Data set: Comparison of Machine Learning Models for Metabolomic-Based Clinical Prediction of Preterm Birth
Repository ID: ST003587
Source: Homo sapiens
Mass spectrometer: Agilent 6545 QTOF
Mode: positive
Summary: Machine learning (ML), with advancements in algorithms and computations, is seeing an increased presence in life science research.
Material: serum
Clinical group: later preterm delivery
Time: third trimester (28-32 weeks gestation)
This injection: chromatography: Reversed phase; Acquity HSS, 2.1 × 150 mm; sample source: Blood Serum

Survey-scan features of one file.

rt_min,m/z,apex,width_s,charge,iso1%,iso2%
1.80,56.964,6.4e2,5,-,-,-
1.80,275.046,5.8e2,3,-,-,-
1.80,419.118,4.6e2,3,-,-,-
1.80,143.001,4.5e2,4,-,-,-
1.80,184.028,1.2e3,4,-,-,-
1.80,327.095,4.8e2,5,-,-,-
1.80,69.515,4.7e2,5,-,-,-
1.81,293.146,9.7e2,5,-,-,-
1.81,155.050,5.1e2,5,-,-,-
1.81,303.035,8.3e2,7,-,-,-
1.81,169.058,4.9e2,7,-,-,-
1.83,255.083,7.7e2,6,-,-,-
1.84,176.127,6.7e2,8,-,-,-
1.86,259.078,2.5e3,7,-,-,-
1.86,223.105,1.8e3,10,-,-,-
1.87,143.067,2.8e3,5,-,-,-
1.87,210.073,1.1e3,6,-,-,-
1.87,154.084,5.2e2,6,-,-,-
1.88,152.068,1.8e3,8,-,-,-
1.88,157.046,7.0e2,5,-,-,-
1.88,170.078,4.7e2,9,-,-,-
1.89,167.056,1.3e3,7,-,-,-
1.90,124.544,6.2e2,10,-,-,-
1.90,99.034,5.8e2,3,-,-,-
1.90,196.094,4.7e2,6,-,-,-
1.91,202.107,8.3e2,5,-,-,-
1.91,418.191,7.9e2,9,-,-,-
1.91,202.038,4.4e2,10,-,-,-
1.91,119.089,6.6e2,10,-,-,-
1.91,91.504,5.1e2,61,-,-,-
1.92,137.998,1.7e3,5,-,-,-
1.92,100.075,1.4e3,11,-,-,-
1.92,290.092,9.5e2,9,-,-,-
1.92,78.520,4.7e2,9,-,-,-
1.93,149.037,5.0e2,5,-,-,-
1.93,184.094,9.7e2,6,-,-,-
1.95,184.058,1.8e3,5,-,-,-
1.95,273.093,6.8e2,12,-,-,-
1.95,227.052,6.6e2,8,-,-,-
1.96,245.099,8.7e2,12,-,-,-
